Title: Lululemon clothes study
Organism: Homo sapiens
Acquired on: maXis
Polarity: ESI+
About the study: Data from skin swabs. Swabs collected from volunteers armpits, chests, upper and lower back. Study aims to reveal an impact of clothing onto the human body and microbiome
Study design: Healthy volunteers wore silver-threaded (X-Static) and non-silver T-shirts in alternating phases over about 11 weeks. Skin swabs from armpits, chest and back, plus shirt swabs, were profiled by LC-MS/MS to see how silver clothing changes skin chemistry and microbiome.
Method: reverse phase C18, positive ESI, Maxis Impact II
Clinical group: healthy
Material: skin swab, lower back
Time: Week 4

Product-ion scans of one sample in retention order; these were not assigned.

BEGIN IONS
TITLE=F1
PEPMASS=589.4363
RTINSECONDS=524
115.1118 94
117.0898 100
133.0701 24
173.1516 59
175.1326 70
233.1755 61
248.1011 31
289.1649 29
289.2327 28
291.2208 33
292.1731 34
379.2973 27
407.2781 29
587.5488 62
END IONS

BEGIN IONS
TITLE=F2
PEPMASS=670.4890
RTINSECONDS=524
99.0798 19
115.0762 27
115.1113 100
117.0912 92
173.1543 67
174.1587 15
175.1310 91
231.1926 18
233.1736 66
250.2104 15
291.2177 35
300.2170 17
309.2356 15
409.3102 16
END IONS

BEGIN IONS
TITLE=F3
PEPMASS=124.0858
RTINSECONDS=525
83.0593 10
124.0872 100
END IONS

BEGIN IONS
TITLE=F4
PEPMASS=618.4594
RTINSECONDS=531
115.0758 24
115.1119 48
117.0897 91
173.1550 100
175.0919 21
175.1345 93
231.1578 24
233.1740 95
291.2122 29
309.2253 26
350.2557 22
366.2442 24
467.3066 27
523.3787 24
END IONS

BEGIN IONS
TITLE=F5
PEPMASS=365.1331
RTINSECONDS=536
95.0480 23
140.0934 12
149.1327 20
213.0422 16
226.8239 4
309.1183 18
312.8022 11
319.1812 9
336.8821 18
363.1136 14
365.1323 100
END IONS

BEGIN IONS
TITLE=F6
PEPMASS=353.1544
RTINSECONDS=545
101.0698 12
216.9167 12
303.0558 13
311.1628 18
351.2082 28
353.1576 100
END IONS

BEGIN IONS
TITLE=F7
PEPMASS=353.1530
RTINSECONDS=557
96.9229 18
99.0539 20
119.0601 21
208.9086 17
222.9087 19
233.0716 18
263.1529 17
291.1419 19
332.9567 13
334.2079 10
337.2401 15
351.1087 17
351.2136 34
353.1582 100
END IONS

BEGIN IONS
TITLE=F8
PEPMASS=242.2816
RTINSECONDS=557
207.1393 22
226.1793 20
227.1658 19
242.2812 100
END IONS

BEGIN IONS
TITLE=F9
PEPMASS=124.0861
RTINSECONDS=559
107.0642 28
124.0845 100
END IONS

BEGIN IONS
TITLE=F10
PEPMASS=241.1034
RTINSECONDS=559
157.1036 68
174.1149 100
END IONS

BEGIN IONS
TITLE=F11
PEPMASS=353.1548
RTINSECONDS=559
89.0436 21
178.9250 22
184.8876 28
216.9312 18
337.1630 17
351.2190 53
353.1572 100
END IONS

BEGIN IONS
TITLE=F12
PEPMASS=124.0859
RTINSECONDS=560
107.0606 16
124.0861 100
END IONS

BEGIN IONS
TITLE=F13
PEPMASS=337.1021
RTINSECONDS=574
132.9852 8
190.9045 8
282.0202 2
319.2779 5
333.8412 5
335.2289 5
335.2545 5
337.1031 100
END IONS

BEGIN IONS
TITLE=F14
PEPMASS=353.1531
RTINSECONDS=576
163.0757 4
205.0243 23
322.0023 12
351.2110 29
353.1584 100
END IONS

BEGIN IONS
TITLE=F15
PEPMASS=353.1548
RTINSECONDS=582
218.9069 12
351.2147 68
353.1563 100
END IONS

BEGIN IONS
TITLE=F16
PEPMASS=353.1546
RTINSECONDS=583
337.2080 21
337.2556 20
351.1805 14
351.2145 41
353.1577 100
END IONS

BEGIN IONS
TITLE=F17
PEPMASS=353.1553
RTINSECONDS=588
228.9557 23
252.8729 14
333.2046 23
351.2204 31
353.1534 100
END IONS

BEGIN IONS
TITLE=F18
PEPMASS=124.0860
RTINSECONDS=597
105.9526 3
124.0861 100
END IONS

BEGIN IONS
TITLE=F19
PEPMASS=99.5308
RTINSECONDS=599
76.9350 13
79.0171 25
80.9943 28
82.0028 24
88.0059 43
88.0226 100
90.9444 23
91.0071 23
95.9473 16
97.0065 24
97.0281 48
END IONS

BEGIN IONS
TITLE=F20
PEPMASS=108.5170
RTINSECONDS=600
87.0036 87
88.0245 69
89.9501 82
98.0143 100
98.9605 51
END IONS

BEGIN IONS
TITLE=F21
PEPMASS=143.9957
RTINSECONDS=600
84.9586 100
85.9499 26
88.9531 34
102.9648 15
120.9657 25
121.9657 47
124.9618 11
125.9850 35
126.0170 15
126.9846 25
127.9492 12
133.9675 23
143.9967 70
END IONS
